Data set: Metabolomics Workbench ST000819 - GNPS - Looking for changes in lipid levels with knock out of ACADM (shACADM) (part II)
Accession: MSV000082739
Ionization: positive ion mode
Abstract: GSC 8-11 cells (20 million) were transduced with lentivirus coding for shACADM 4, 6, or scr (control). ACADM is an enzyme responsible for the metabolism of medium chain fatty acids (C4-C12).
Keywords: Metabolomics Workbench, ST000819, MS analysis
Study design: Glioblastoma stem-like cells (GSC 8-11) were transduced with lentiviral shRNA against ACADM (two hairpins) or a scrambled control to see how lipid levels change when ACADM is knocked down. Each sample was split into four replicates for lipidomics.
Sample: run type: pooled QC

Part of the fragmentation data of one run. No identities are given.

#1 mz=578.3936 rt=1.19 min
{"msms": [[184.072, 15], [502.327, 7], [520.337, 100], [578.390, 15]]}

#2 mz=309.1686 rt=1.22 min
{"msms": [[59.060, 4], [83.084, 4], [89.058, 5], [105.072, 12], [119.088, 5], [131.089, 7], [133.063, 100], [144.092, 4], [151.098, 3], [159.081, 12], [159.116, 22], [163.017, 3], [172.087, 3], [184.073, 7], [187.115, 6], [201.090, 8], [203.101, 3], [223.166, 5], [231.102, 47], [249.062, 10], [249.112, 34], [250.159, 4], [253.146, 3], [273.188, 4], [277.184, 4], [281.211, 11], [291.192, 5], [292.256, 51]]}

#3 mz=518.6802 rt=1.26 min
{"msms": [[86.095, 8], [88.112, 19], [104.105, 30], [125.088, 10], [184.073, 100], [313.274, 32], [319.203, 18], [438.382, 23], [455.188, 27], [455.313, 8], [456.191, 26], [459.247, 20], [473.197, 50], [476.315, 8], [483.295, 25], [483.323, 18], [483.340, 9], [483.360, 66], [494.330, 24], [495.334, 9], [500.310, 21], [500.362, 9], [500.385, 30], [501.330, 8], [501.369, 28], [502.328, 19], [516.294, 9], [516.317, 34]]}

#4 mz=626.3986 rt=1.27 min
{"msms": [[104.107, 2], [184.072, 8], [461.206, 2], [550.328, 6], [566.310, 2], [568.339, 100], [573.453, 2], [591.458, 3], [626.391, 16]]}

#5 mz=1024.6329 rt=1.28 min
{"msms": [[445.233, 1], [483.254, 1], [499.220, 1], [504.293, 2], [504.315, 2], [505.303, 2], [506.316, 1], [520.340, 7], [521.339, 3], [522.348, 2], [523.210, 1], [523.352, 1], [542.321, 16], [543.327, 4], [544.336, 2], [545.353, 1], [546.345, 1], [547.351, 1], [558.296, 21], [560.301, 1], [566.321, 3], [567.322, 2], [568.330, 1], [570.346, 1], [582.299, 11], [590.308, 1], [803.500, 1], [1024.638, 100]]}

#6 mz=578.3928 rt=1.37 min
{"msms": [[104.108, 2], [184.073, 11], [451.165, 2], [502.329, 7], [518.319, 4], [520.339, 100], [561.275, 2], [578.392, 16]]}

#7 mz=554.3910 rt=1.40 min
{"msms": [[184.073, 42], [478.329, 4], [496.339, 100], [519.405, 2], [554.392, 20]]}

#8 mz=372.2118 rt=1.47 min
{"msms": [[119.085, 2], [129.067, 3], [131.085, 4], [133.065, 15], [144.094, 6], [157.101, 3], [159.116, 100], [205.121, 28], [221.123, 3], [309.185, 4], [323.259, 6], [337.324, 2], [355.109, 7], [355.192, 22], [355.289, 5], [372.217, 17]]}

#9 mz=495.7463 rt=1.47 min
{"msms": [[86.099, 4], [104.108, 14], [124.999, 6], [184.073, 100], [258.110, 3], [313.276, 5], [419.255, 3], [478.327, 32]]}

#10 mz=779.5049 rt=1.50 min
{"msms": [[104.115, 3], [184.073, 3], [339.287, 3], [459.243, 7], [460.241, 3], [460.263, 6], [478.326, 2], [496.344, 32], [497.345, 11], [498.356, 3], [518.321, 73], [519.327, 35], [520.345, 2], [534.282, 3], [534.312, 2], [535.303, 3], [542.316, 2], [544.338, 23], [545.335, 12], [546.356, 5], [568.321, 9], [568.352, 4], [761.464, 2], [762.549, 3], [779.495, 100]]}

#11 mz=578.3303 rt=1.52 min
{"msms": [[104.108, 8], [164.978, 1], [184.074, 6], [240.097, 1], [266.067, 4], [313.277, 1], [403.216, 3], [459.248, 5], [462.271, 1], [462.289, 2], [475.231, 1], [478.336, 1], [479.399, 1], [502.331, 3], [518.299, 2], [518.323, 10], [519.252, 3], [520.338, 30], [526.302, 9], [543.416, 2], [561.287, 3], [561.390, 1], [561.420, 1], [561.443, 1], [578.337, 100]]}

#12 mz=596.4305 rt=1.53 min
{"msms": [[104.107, 9], [162.946, 3], [184.074, 25], [185.072, 3], [419.190, 7], [421.202, 5], [431.184, 2], [432.182, 2], [433.196, 3], [475.214, 8], [477.217, 3], [478.263, 12], [478.324, 7], [480.258, 3], [482.751, 3], [496.337, 100], [497.343, 23], [534.285, 51], [536.297, 7], [560.479, 2], [578.357, 6]]}

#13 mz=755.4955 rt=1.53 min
{"msms": [[104.108, 5], [184.071, 7], [459.247, 18], [460.249, 9], [478.322, 5], [479.330, 4], [496.337, 81], [497.342, 35], [518.321, 100], [519.323, 53], [755.492, 52]]}

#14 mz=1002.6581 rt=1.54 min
{"msms": [[459.250, 1], [496.340, 14], [518.320, 9], [534.294, 5], [991.671, 55], [992.669, 2], [1002.658, 100]]}

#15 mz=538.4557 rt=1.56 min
{"msms": [[151.150, 2], [223.169, 4], [277.217, 4], [279.232, 5], [347.303, 2], [371.287, 7], [387.333, 2], [391.279, 4], [391.357, 9], [393.310, 4], [397.292, 4], [407.321, 2], [431.356, 4], [449.379, 3], [457.398, 5], [467.388, 16], [478.241, 2], [485.394, 15], [502.401, 6], [503.370, 4], [503.410, 100], [521.417, 76], [538.460, 11]]}

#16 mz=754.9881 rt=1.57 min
{"msms": [[104.108, 3], [184.073, 5], [459.247, 19], [478.331, 6], [496.340, 72], [497.342, 2], [518.321, 100], [754.992, 25]]}

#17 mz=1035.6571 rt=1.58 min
{"msms": [[478.341, 2], [479.328, 2], [496.340, 100], [497.343, 74], [518.318, 10], [519.315, 6], [535.310, 3], [787.997, 3], [926.520, 3], [1013.653, 5], [1014.665, 3], [1035.654, 85]]}

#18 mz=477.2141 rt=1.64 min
{"msms": [[117.009, 7], [147.020, 5], [159.020, 5], [165.033, 15], [183.043, 28], [229.004, 58], [361.100, 3], [379.108, 21], [416.229, 3], [417.165, 4], [434.235, 7], [435.170, 100], [442.329, 4], [460.293, 3]]}

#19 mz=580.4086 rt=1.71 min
{"msms": [[104.107, 3], [184.073, 12], [504.344, 8], [522.354, 100], [580.408, 14]]}

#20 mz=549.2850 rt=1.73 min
{"msms": [[59.064, 7], [104.110, 1], [119.087, 1], [133.065, 1], [162.956, 1], [184.073, 12], [185.075, 3], [235.147, 1], [297.131, 1], [336.188, 1], [435.169, 1], [437.194, 4], [489.225, 1], [489.247, 1], [489.304, 1], [490.240, 5], [504.346, 3], [505.361, 1], [519.254, 1], [531.313, 1], [531.347, 1], [531.370, 2], [531.449, 2], [532.196, 1], [549.287, 100]]}

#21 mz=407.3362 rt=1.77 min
{"msms": [[69.071, 6], [73.048, 4], [88.115, 24], [88.123, 8], [117.072, 4], [123.119, 4], [133.087, 5], [137.092, 8], [149.023, 23], [149.134, 12], [155.009, 10], [177.109, 4], [207.035, 7], [223.051, 7], [224.060, 7], [239.142, 14], [239.159, 5], [279.163, 8], [319.203, 6], [324.182, 12], [325.211, 100], [325.233, 6], [347.171, 9], [347.186, 17], [389.236, 6], [389.289, 16], [389.357, 13], [390.264, 6]]}

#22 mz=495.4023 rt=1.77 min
{"msms": [[95.088, 2], [99.083, 2], [107.086, 3], [119.070, 2], [184.072, 3], [185.131, 2], [273.191, 2], [317.250, 9], [321.274, 3], [335.264, 5], [347.296, 3], [357.285, 2], [359.299, 4], [375.357, 6], [377.308, 2], [391.204, 2], [393.372, 11], [417.380, 5], [423.360, 3], [431.389, 7], [435.171, 3], [436.283, 8], [441.373, 26], [442.349, 7], [459.379, 36], [477.351, 2], [477.395, 56], [495.405, 100]]}

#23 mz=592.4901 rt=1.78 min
{"msms": [[95.084, 2], [102.127, 2], [277.216, 19], [279.230, 51], [295.228, 2], [373.314, 3], [411.340, 3], [447.347, 6], [449.361, 3], [452.247, 2], [461.359, 7], [463.374, 4], [473.263, 9], [521.426, 6], [532.337, 35], [534.346, 6], [539.437, 3], [539.454, 3], [557.457, 100], [574.444, 3], [575.288, 5], [575.462, 17]]}

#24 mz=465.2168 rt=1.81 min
{"msms": [[119.086, 6], [131.085, 4], [149.051, 3], [165.049, 3], [167.062, 3], [197.072, 6], [208.126, 3], [209.129, 3], [220.123, 22], [223.149, 8], [223.169, 6], [224.171, 7], [225.064, 6], [235.148, 100], [237.164, 21], [249.164, 2], [259.013, 4], [281.102, 2], [281.113, 6], [299.121, 4], [313.126, 3], [313.138, 8], [331.145, 49], [345.204, 4], [412.330, 7], [430.340, 10], [448.346, 16], [465.221, 31]]}

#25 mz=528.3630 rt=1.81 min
{"msms": [[59.064, 1], [104.110, 3], [133.087, 1], [161.019, 2], [177.110, 1], [219.056, 1], [279.230, 1], [297.242, 1], [327.207, 1], [328.207, 3], [329.211, 2], [339.292, 2], [345.293, 1], [353.121, 1], [387.289, 1], [425.266, 2], [468.232, 1], [469.289, 31], [475.374, 1], [487.195, 10], [493.373, 1], [493.408, 1], [511.404, 5], [528.361, 100]]}

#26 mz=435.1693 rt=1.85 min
{"msms": [[82.990, 1], [83.052, 2], [117.011, 7], [135.017, 1], [135.027, 1], [147.021, 7], [159.019, 3], [165.030, 14], [183.039, 19], [198.994, 2], [229.002, 45], [334.164, 2], [375.185, 2], [379.110, 9], [394.202, 1], [417.144, 1], [417.161, 3], [417.339, 1], [417.386, 2], [435.169, 100]]}

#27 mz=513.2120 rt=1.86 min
{"msms": [[104.107, 3], [184.073, 10], [185.076, 5], [186.077, 6], [457.151, 100], [460.385, 3], [478.397, 5], [495.352, 8], [496.406, 7], [513.211, 49]]}

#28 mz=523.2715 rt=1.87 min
{"msms": [[59.063, 2], [86.097, 4], [104.108, 23], [105.111, 6], [125.000, 5], [184.073, 100], [185.076, 29], [258.109, 3], [340.292, 5], [505.349, 57], [521.688, 3]]}

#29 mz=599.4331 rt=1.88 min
{"msms": [[59.063, 10], [184.074, 2], [219.174, 2], [297.235, 3], [319.194, 92], [470.226, 5], [482.356, 2], [511.357, 2], [512.363, 9], [526.292, 6], [539.367, 2], [599.441, 100]]}

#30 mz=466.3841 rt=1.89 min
{"msms": [[135.117, 2], [145.102, 3], [163.148, 3], [173.134, 2], [185.134, 2], [209.152, 3], [213.168, 2], [236.149, 4], [259.011, 2], [261.213, 2], [277.218, 2], [279.230, 10], [305.244, 3], [307.266, 2], [319.188, 2], [319.264, 5], [329.249, 3], [343.266, 3], [387.330, 3], [389.341, 15], [395.319, 3], [395.336, 3], [403.356, 100], [405.372, 3], [413.343, 61], [431.351, 76], [449.361, 53], [466.385, 42]]}

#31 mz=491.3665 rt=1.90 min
{"msms": [[117.010, 4], [147.020, 3], [165.029, 8], [183.041, 13], [211.132, 3], [229.001, 39], [379.108, 7], [417.162, 2], [435.169, 100], [491.367, 34]]}

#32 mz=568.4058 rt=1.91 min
{"msms": [[104.108, 2], [184.073, 11], [492.346, 7], [510.355, 100], [568.409, 16]]}

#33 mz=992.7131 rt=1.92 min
{"msms": [[104.106, 1], [445.283, 1], [482.360, 4], [483.366, 3], [485.267, 1], [504.338, 3], [504.351, 1], [510.353, 6], [511.345, 1], [511.363, 2], [512.360, 1], [518.316, 1], [532.339, 12], [533.338, 1], [534.334, 1], [544.336, 23], [546.341, 2], [548.306, 1], [570.348, 2], [829.414, 2], [932.501, 2], [992.703, 100]]}

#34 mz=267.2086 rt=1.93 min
{"msms": [[81.073, 8], [86.063, 3], [91.061, 3], [93.067, 1], [98.984, 19], [117.067, 2], [123.115, 5], [128.061, 8], [129.068, 10], [141.067, 9], [145.105, 9], [147.114, 1], [155.048, 9], [155.087, 7], [167.086, 5], [183.114, 11], [211.102, 9], [211.144, 6], [213.161, 4], [231.133, 9], [231.214, 3], [249.221, 2], [267.208, 100]]}

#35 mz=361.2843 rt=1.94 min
{"msms": [[59.063, 100], [164.079, 3], [240.988, 5], [269.316, 3], [320.198, 3], [361.285, 83]]}

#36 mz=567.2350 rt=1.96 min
{"msms": [[59.063, 14], [184.070, 1], [213.057, 1], [259.014, 1], [319.194, 1], [377.340, 1], [403.283, 1], [409.339, 1], [447.275, 4], [466.184, 1], [507.208, 1], [507.251, 1], [507.304, 3], [508.373, 1], [508.388, 1], [509.378, 22], [522.363, 1], [523.190, 1], [526.247, 4], [531.448, 2], [532.402, 1], [532.428, 3], [532.447, 2], [549.446, 3], [550.424, 1], [550.449, 2], [565.436, 1], [567.237, 100]]}

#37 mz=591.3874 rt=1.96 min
{"msms": [[59.064, 10], [60.066, 2], [102.130, 2], [103.129, 1], [119.087, 1], [120.088, 1], [434.156, 2], [474.262, 1], [531.168, 1], [532.278, 5], [533.278, 2], [533.345, 4], [556.450, 1], [573.454, 1], [574.446, 1], [574.466, 1], [591.381, 100]]}

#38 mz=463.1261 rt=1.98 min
{"msms": [[59.063, 7], [149.041, 4], [167.052, 3], [207.033, 41], [223.061, 57], [265.026, 6], [267.000, 6], [268.985, 6], [281.050, 100], [297.075, 8], [297.094, 15], [319.188, 8], [341.009, 6], [342.021, 3], [343.219, 2], [355.049, 4], [355.069, 27], [359.186, 24], [371.108, 16], [428.320, 7], [445.118, 8], [445.365, 14], [446.107, 12], [463.120, 21]]}

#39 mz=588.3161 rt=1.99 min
{"msms": [[83.088, 1], [100.113, 12], [262.043, 1], [377.086, 2], [433.152, 17], [471.282, 2], [517.402, 1], [517.464, 1], [530.360, 3], [532.123, 2], [532.266, 2], [553.404, 1], [553.432, 1], [571.304, 1], [571.438, 2], [586.453, 1], [588.322, 100]]}

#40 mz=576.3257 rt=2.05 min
{"msms": [[88.114, 26], [119.086, 21], [133.064, 5], [235.147, 1], [263.128, 9], [307.117, 3], [397.200, 10], [411.179, 5], [531.273, 54], [576.325, 100]]}

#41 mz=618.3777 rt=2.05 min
{"msms": [[88.077, 1], [88.114, 43], [119.087, 2], [397.199, 1], [531.272, 7], [616.397, 1], [618.374, 100]]}

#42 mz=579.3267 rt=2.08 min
{"msms": [[88.112, 9], [89.116, 12], [119.087, 23], [120.087, 12], [121.100, 5], [133.063, 9], [184.074, 5], [263.131, 9], [264.136, 8], [265.136, 6], [281.147, 6], [299.152, 6], [300.232, 6], [309.116, 6], [355.204, 11], [399.207, 16], [400.213, 6], [477.128, 5], [519.202, 5], [519.299, 8], [519.346, 11], [523.358, 23], [525.371, 7], [530.269, 13], [533.275, 15], [534.286, 100], [561.374, 22], [561.477, 43]]}

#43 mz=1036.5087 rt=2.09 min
{"msms": [[119.085, 4], [307.117, 2], [397.200, 6], [411.179, 3], [531.272, 100], [547.269, 3], [548.299, 49], [1036.507, 32]]}

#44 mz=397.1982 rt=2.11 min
{"msms": [[91.053, 3], [117.071, 2], [119.085, 53], [129.054, 2], [133.063, 4], [134.089, 2], [135.080, 5], [171.118, 3], [196.119, 2], [197.123, 5], [198.129, 3], [199.109, 2], [207.106, 2], [217.120, 2], [263.130, 10], [287.238, 2], [288.246, 6], [295.197, 9], [296.200, 20], [310.197, 2], [315.168, 3], [337.233, 4], [362.303, 4], [379.296, 2], [379.330, 4], [380.310, 3], [380.342, 6], [397.200, 100]]}

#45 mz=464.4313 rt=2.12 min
{"msms": [[88.113, 40], [95.086, 4], [155.010, 4], [171.138, 85], [198.050, 4], [223.170, 4], [292.299, 100], [310.311, 68], [310.335, 4], [363.250, 4], [390.274, 15], [401.331, 7], [401.348, 4], [404.195, 4], [411.326, 7], [429.336, 18], [446.303, 65], [447.342, 19], [462.818, 3], [464.432, 59]]}

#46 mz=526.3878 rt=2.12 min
{"msms": [[125.000, 3], [133.086, 2], [184.073, 72], [185.076, 32], [186.078, 23], [223.050, 4], [279.115, 3], [321.029, 3], [327.203, 8], [335.179, 2], [397.056, 3], [453.122, 14], [508.368, 8], [509.185, 100], [509.409, 4]]}

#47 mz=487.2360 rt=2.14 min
{"msms": [[119.086, 1], [135.116, 1], [146.985, 2], [149.035, 1], [151.052, 3], [176.988, 1], [197.010, 1], [217.097, 9], [235.108, 25], [281.065, 17], [295.176, 1], [307.196, 1], [341.307, 2], [356.281, 2], [427.209, 1], [427.234, 2], [427.307, 1], [431.179, 1], [434.371, 1], [443.261, 1], [443.321, 1], [443.339, 1], [444.258, 3], [452.386, 1], [469.200, 1], [469.235, 1], [470.384, 1], [487.234, 100]]}

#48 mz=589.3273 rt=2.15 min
{"msms": [[59.065, 36], [119.087, 1], [531.272, 3], [587.444, 2], [589.323, 100]]}

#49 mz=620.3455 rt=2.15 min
{"msms": [[88.114, 29], [89.115, 10], [132.139, 100], [184.072, 28], [279.238, 3], [293.211, 4], [347.017, 3], [415.234, 3], [503.240, 4], [531.279, 8], [532.275, 5], [546.355, 12], [555.255, 6], [560.332, 6], [560.375, 4], [560.425, 6], [562.329, 14], [562.350, 4], [585.179, 3], [585.463, 7], [602.495, 3], [603.362, 5], [603.448, 9], [618.419, 4], [618.510, 4]]}

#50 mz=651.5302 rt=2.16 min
{"msms": [[59.063, 9], [184.074, 49], [185.076, 12], [355.278, 3], [506.300, 3], [531.294, 3], [546.349, 2], [562.322, 4], [569.235, 4], [591.385, 7], [593.470, 4], [607.401, 8], [615.461, 6], [633.409, 3], [633.437, 7], [634.377, 15], [651.526, 100]]}

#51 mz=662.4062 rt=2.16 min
{"msms": [[132.117, 4], [132.139, 100], [184.073, 51], [259.164, 6], [345.212, 9], [346.221, 3], [487.284, 4], [524.365, 4], [525.275, 6], [534.340, 2], [546.347, 10], [546.367, 5], [564.351, 4], [602.284, 12], [602.319, 3], [602.447, 4], [604.383, 2], [645.341, 5], [645.367, 7], [645.496, 3]]}
